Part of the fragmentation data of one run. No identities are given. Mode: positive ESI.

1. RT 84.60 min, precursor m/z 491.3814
355.252:17 377.333:15 379.241:46 390.180:14 431.373:49 435.313:36 455.296:14 473.561:100 474.543:88 483.158:29

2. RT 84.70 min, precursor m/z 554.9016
270.223:8 281.157:5 354.338:8 469.420:13 470.390:14 495.400:4 496.597:5 536.794:39 537.810:100 538.584:4

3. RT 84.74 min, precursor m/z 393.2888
149.058:67 150.080:56 151.068:32 167.101:22 261.151:15 262.251:15 280.264:64 281.218:100 375.360:58 376.256:88

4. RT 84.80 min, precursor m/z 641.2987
267.239:43 340.096:25 524.636:6 581.331:3 583.145:4 622.444:9 623.611:17 624.252:100 624.977:6

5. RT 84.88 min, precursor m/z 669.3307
277.325:16 295.326:77 311.315:6 312.375:4 340.076:40 436.119:8 552.718:25 611.481:4 651.786:56 652.496:100

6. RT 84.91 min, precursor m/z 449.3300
141.132:60 289.047:35 290.203:91 291.178:100 307.192:7 308.352:35 309.309:37 391.271:4 431.349:11 432.404:7

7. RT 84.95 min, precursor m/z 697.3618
305.269:11 312.285:8 322.765:4 340.040:13 580.748:7 637.424:5 641.529:4 652.591:4 678.856:14 680.263:100

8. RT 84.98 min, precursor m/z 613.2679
239.262:19 340.118:10 355.266:6 356.192:6 357.298:5 358.153:9 437.274:5 553.420:9 595.033:10 596.238:100

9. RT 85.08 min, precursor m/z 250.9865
176.053:4 223.976:27 241.986:100 250.987:72

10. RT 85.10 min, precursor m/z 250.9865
121.082:17 175.120:43 176.156:22 177.103:22 178.168:18 179.083:26 191.195:26 209.209:15 233.250:100 234.044:17

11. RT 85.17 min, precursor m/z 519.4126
389.303:42 417.268:33 435.409:48 445.376:51 458.474:54 459.341:89 461.463:53 501.484:100 502.582:59 504.243:38

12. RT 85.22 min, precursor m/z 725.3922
327.228:7 340.027:21 351.385:100 594.912:18 608.754:61 627.593:17 666.738:20 667.566:11 707.775:23 708.529:61

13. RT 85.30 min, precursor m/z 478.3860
102.127:10 147.121:4 167.993:22 263.899:7 291.946:4 304.903:24 322.913:30 360.837:47 419.850:100

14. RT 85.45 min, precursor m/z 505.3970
273.333:28 420.994:73 431.694:30 433.268:23 445.336:43 447.525:26 449.061:28 487.593:73 488.400:47 497.064:100

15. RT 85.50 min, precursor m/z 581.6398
268.299:16 296.330:31 297.333:8 324.361:31 325.364:8 352.392:13 353.396:5 562.625:22 563.630:12 581.640:100

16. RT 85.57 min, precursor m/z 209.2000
149.065:100 167.023:45 191.000:81

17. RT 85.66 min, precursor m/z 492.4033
358.292:14 399.183:18 432.330:23 433.433:49 434.530:40 446.518:14 447.387:100 474.383:78 475.304:45 484.432:24

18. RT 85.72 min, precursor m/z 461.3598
83.078:8 99.129:45 113.139:6 141.136:78 149.079:9 155.159:50 289.113:100 303.142:83 307.267:40 321.211:29

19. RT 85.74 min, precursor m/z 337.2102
249.109:26 266.262:10 279.126:30 280.242:14 292.363:14 294.156:14 295.351:12 302.127:8 319.286:100 320.320:24

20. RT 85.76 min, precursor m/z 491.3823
270.177:28 407.197:30 431.299:61 433.370:39 435.265:46 455.714:28 464.371:35 473.450:100 474.248:47 482.861:28

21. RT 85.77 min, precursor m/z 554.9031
139.915:7 179.782:7 187.102:7 296.330:32 297.334:100 298.337:46 301.328:9 366.835:7 507.840:7 536.602:40

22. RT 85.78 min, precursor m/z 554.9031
281.160:4 428.181:4 434.525:4 469.293:6 470.380:21 495.499:5 497.486:9 536.637:31 537.809:100 538.426:5

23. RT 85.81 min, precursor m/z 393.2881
149.028:81 150.013:72 151.042:25 155.043:15 169.032:28 279.289:30 280.156:88 281.161:100 375.374:35 376.262:92

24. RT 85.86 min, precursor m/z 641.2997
249.280:5 267.204:55 340.119:19 496.383:3 524.613:5 556.197:4 609.647:4 622.030:8 623.451:20 624.413:100

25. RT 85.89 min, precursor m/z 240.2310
100.119:100 151.106:11 166.181:12 169.145:54 180.138:72 181.169:40 182.046:65 198.209:17 205.207:14 222.196:18

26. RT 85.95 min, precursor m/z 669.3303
277.277:15 295.355:73 311.338:7 340.094:29 552.765:14 611.524:6 613.587:5 650.585:9 651.676:21 652.334:100

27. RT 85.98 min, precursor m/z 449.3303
99.126:16 141.161:100 142.169:55 143.172:21 289.200:24 290.246:63 291.189:77 307.196:9 308.318:26 309.217:33

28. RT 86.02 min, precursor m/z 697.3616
305.283:31 323.268:100 340.041:22 441.130:4 637.162:4 639.166:5 643.939:5 678.377:13 679.569:44 680.435:84

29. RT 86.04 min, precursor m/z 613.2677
239.271:53 340.019:19 357.191:15 358.190:8 470.093:7 553.495:8 555.269:9 578.933:8 595.412:32 596.255:100

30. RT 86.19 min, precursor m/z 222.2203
81.050:9 162.002:22 162.913:20 165.183:13 178.026:7 181.026:27 182.020:100 187.080:9 199.150:9 205.226:9

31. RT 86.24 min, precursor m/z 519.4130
209.167:42 361.273:34 379.225:28 407.367:26 410.014:29 459.374:31 461.347:33 476.392:40 501.526:100 502.546:49

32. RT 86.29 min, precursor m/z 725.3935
340.017:24 351.380:100 608.653:53 627.514:33 666.591:50 667.538:18 706.897:24 707.816:49 708.441:57 716.959:23

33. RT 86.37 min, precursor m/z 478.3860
102.127:9 157.982:4 167.994:17 245.889:5 260.189:4 263.899:10 304.902:22 322.913:29 360.838:36 419.850:100

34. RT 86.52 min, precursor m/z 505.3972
165.149:22 420.145:35 420.985:44 429.409:17 447.310:25 459.548:19 487.314:100 488.468:22 497.015:68 498.374:19

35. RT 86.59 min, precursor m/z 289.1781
88.098:25 105.099:11 106.990:28 175.006:10 211.178:16 227.208:10 229.207:58 231.099:22 254.096:10 271.279:100

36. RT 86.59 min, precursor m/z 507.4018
254.239:87 396.012:88 430.333:100 443.162:79

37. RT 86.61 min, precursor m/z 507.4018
371.190:42 395.152:48 422.899:32 447.310:100 448.478:70 449.413:29 462.035:27 477.419:24 489.409:73 490.250:61

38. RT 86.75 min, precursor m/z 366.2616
137.953:88 153.113:83 167.090:89 180.145:82 214.070:76 217.167:94 276.811:94 280.228:100

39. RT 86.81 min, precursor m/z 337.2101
127.071:29 177.155:48 181.200:40 263.236:100 277.347:44 278.304:33 287.311:40 293.299:35 295.248:51 301.249:50

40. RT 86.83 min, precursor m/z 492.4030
309.275:25 357.170:45 366.394:24 407.259:28 407.997:15 434.245:18 447.394:100 457.263:21 474.425:32 475.349:32

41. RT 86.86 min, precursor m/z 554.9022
297.340:3 354.323:5 469.452:9 470.368:22 494.557:4 496.406:4 497.395:5 536.599:15 537.891:100 538.531:7

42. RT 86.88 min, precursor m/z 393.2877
114.140:26 148.977:72 150.054:75 151.161:46 167.081:22 261.837:18 279.250:29 280.213:72 281.258:93 376.327:100

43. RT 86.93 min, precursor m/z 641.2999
137.088:4 249.214:3 267.279:51 340.009:19 524.739:11 526.227:4 567.622:3 622.031:5 623.289:12 624.253:100

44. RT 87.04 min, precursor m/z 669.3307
283.190:6 295.255:61 311.328:8 339.970:27 436.225:4 552.697:9 646.415:3 651.078:16 652.221:100

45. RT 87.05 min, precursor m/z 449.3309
86.059:14 99.080:20 141.047:77 142.098:82 143.161:17 289.168:28 290.110:85 291.086:100 308.138:24 309.212:43

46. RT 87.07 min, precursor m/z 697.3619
323.334:100 340.125:25 540.524:5 552.733:4 580.695:12 637.486:6 661.722:4 678.698:7 679.690:37 680.460:71

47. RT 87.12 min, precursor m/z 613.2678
239.259:18 305.890:5 340.088:11 358.155:4 410.405:5 553.400:5 555.222:8 580.152:4 595.514:37 596.274:100

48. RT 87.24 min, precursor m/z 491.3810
167.113:14 270.257:18 361.249:18 366.374:14 379.130:15 435.364:27 464.541:25 473.400:100 474.282:76 483.036:40

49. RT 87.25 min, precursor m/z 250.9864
176.051:4 223.976:27 241.986:100 250.987:98

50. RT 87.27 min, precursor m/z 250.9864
133.056:12 140.127:20 153.083:8 175.132:23 176.144:10 191.120:25 207.214:10 215.201:13 233.224:100 234.155:11

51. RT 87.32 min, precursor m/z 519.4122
336.199:19 355.752:23 434.375:59 435.255:26 445.352:27 459.108:25 461.345:48 475.481:19 501.489:100 502.487:40

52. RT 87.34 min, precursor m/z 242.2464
143.114:51 156.082:7 168.177:6 182.053:51 183.063:35 184.230:100 197.186:5 206.179:4 209.827:6 224.236:26

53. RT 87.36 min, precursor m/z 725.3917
339.979:32 351.410:100 608.700:89 627.628:25 628.532:13 665.451:11 666.592:28 706.577:19 707.643:49 708.411:43

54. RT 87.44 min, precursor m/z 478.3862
102.128:5 167.993:21 227.816:4 236.145:4 263.899:5 304.902:19 322.913:24 325.258:5 360.837:34 419.850:100

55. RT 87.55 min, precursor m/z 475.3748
289.164:76 303.196:63 307.210:99 317.281:53 335.330:41 418.080:50 419.318:100 457.379:87 458.436:44 459.204:59

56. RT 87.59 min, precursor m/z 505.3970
189.215:20 420.847:19 428.437:19 431.173:19 445.310:24 477.857:26 487.371:46 488.315:42 489.292:21 497.080:100

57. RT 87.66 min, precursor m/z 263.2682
132.138:100 245.224:4

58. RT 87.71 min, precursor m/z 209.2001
139.157:10 149.018:100 167.000:54 191.023:87

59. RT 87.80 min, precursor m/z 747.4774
301.193:16 469.363:100 606.550:3

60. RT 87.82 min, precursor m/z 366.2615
108.930:34 111.109:40 197.058:100 229.971:30 318.984:29

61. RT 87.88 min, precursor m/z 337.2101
111.133:7 235.171:8 243.264:10 245.129:13 279.243:14 295.122:8 309.363:10 319.246:40 320.222:22 337.207:100

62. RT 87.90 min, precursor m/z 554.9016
271.249:3 354.432:4 355.361:4 414.276:4 469.374:8 470.424:19 496.196:4 497.120:5 536.874:19 537.773:100

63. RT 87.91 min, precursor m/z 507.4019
191.105:100 191.184:43 224.018:62 273.201:57 300.370:53 458.808:49 476.770:46

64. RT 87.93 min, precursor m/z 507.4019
243.066:60 370.997:47 395.247:97 408.342:33 422.356:77 423.208:67 447.430:77 448.400:53 489.396:50 490.245:100

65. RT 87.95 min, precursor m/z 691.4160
301.168:22 413.251:100 607.007:3 631.611:4 673.633:6 674.509:4

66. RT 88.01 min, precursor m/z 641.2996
249.267:6 267.203:38 339.860:17 524.780:3 622.378:6 624.137:100

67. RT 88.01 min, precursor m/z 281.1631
114.920:12 149.023:71 150.026:100 151.028:62 180.995:14

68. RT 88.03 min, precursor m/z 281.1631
148.982:10 150.085:11 151.052:17 180.147:4 205.085:24 206.118:58 207.088:100 263.309:16 264.225:9

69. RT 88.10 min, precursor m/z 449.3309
141.097:100 142.183:55 150.033:6 289.249:44 290.176:90 291.203:69 307.198:10 308.291:28 309.333:25 431.274:6

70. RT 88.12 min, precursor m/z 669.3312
283.314:4 295.267:78 311.289:6 340.063:27 436.262:6 552.795:15 650.866:7 652.192:100

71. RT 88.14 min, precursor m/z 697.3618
305.376:22 311.320:14 323.313:100 339.997:15 552.408:7 580.643:15 612.201:6 678.747:14 679.743:25 680.382:85

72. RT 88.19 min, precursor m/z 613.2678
239.183:42 305.767:4 340.141:14 355.151:4 357.091:9 358.135:11 553.437:5 577.246:5 594.600:11 596.153:100

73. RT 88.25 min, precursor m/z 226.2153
57.995:13 140.104:18 152.103:14 164.203:19 166.167:34 169.196:51 180.117:67 193.130:13 208.175:100 209.203:47

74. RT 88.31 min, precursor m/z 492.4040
238.118:9 271.089:7 380.309:9 407.175:7 434.364:18 447.407:25 465.110:8 474.337:30 475.308:23 492.403:100

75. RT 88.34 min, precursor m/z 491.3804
270.266:28 295.291:19 403.251:19 406.325:53 431.480:32 433.208:34 434.529:17 435.263:24 473.439:100 474.300:60

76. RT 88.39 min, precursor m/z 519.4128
195.110:60 278.151:38 399.284:35 435.275:55 461.071:43 463.415:36 492.431:30 501.498:100 502.581:70 503.282:63

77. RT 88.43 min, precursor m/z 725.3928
339.996:12 351.332:78 364.671:5 594.712:9 608.754:67 627.661:15 640.995:8 666.442:28 706.805:15 708.116:100

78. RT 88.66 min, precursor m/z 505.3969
307.068:20 387.096:21 389.305:22 393.276:25 421.077:48 445.345:26 446.419:19 478.443:18 487.459:83 497.086:100

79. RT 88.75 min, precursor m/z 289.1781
189.180:18 204.204:23 228.248:50 229.191:51 230.117:33 231.065:42 245.078:21 247.178:18 271.185:100 272.219:26

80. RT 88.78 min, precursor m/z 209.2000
149.028:100 166.998:53 190.974:75

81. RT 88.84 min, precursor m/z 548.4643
313.386:16 418.377:16 463.372:16 474.480:25 489.469:31 490.326:15 505.285:24 513.510:17 530.653:32 531.511:100

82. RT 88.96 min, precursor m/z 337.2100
97.104:9 171.181:11 177.225:10 187.236:10 226.182:10 263.297:9 279.111:29 301.236:10 319.213:100 320.192:26

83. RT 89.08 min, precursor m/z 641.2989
267.334:65 340.064:33 523.080:4 524.773:5 556.349:7 557.262:4 583.314:5 584.251:7 623.862:50 624.469:100

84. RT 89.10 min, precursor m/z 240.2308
86.077:11 123.134:6 154.153:6 180.150:30 181.178:43 182.059:35 199.103:7 207.152:17 223.165:22 240.228:100

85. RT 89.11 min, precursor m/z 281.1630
90.023:11 104.992:15 134.911:13 149.023:74 150.026:100 151.028:70 264.238:16

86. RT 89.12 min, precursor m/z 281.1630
149.025:6 150.143:8 151.020:12 205.031:16 206.114:44 207.063:100 263.275:15 264.310:4

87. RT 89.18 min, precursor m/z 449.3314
99.125:19 100.123:20 141.130:98 142.125:67 143.136:26 289.096:43 290.163:95 291.148:100 308.183:48 309.257:40

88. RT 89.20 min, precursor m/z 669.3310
277.308:9 295.255:67 339.987:19 550.983:3 552.724:16 650.699:16 652.229:100

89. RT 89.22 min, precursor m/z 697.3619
311.362:19 323.337:100 340.008:25 549.552:6 552.785:7 580.704:16 599.662:7 625.623:5 678.896:15 680.280:99

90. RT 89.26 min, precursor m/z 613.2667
239.250:24 340.053:16 357.168:10 358.109:9 496.923:5 528.099:4 554.891:6 594.838:8 596.133:100 604.946:5

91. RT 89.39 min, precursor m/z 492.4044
310.144:16 360.288:17 408.374:18 432.459:17 447.420:100 448.238:16 456.442:22 474.323:84 475.456:41 484.015:32

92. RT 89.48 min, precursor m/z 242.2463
143.107:48 181.017:6 182.077:50 183.066:24 184.220:100 196.239:20 197.233:9 200.123:16 224.179:10 225.143:11

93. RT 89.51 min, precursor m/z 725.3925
340.143:25 351.382:100 608.769:67 627.562:37 651.107:12 666.710:29 706.217:16 707.881:54 708.533:82 717.073:17

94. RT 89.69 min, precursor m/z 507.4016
209.226:47 225.077:36 243.092:52 283.330:39 358.781:49 395.120:100 448.278:72 471.332:38 489.502:93 490.470:85

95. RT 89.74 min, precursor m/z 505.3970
387.143:15 393.316:20 445.364:24 446.388:20 447.304:45 459.477:15 487.524:92 488.498:50 495.996:20 497.222:100

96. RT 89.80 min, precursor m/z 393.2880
148.985:35 150.054:56 151.033:28 167.070:9 169.125:8 279.238:15 280.184:31 281.180:66 375.417:30 376.308:100

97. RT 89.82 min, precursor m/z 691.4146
301.141:26 413.252:100 673.729:4 674.538:5

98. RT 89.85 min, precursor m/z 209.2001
139.050:7 148.970:100 166.997:54 182.215:9 190.980:79 206.187:3

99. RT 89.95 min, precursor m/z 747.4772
301.137:18 469.328:100 606.580:4

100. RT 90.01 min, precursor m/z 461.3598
83.030:10 85.083:48 99.103:48 141.121:83 149.014:15 155.138:65 289.100:100 303.127:91 307.254:41 321.269:43

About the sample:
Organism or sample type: Homo sapiens
Instrument: LTQ Orbitrap Velos
Method: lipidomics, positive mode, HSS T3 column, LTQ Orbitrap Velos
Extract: MPLEx chloroform phase (lipids)
Treatment: icMERS-CoV infection
Time: 48 h
Material: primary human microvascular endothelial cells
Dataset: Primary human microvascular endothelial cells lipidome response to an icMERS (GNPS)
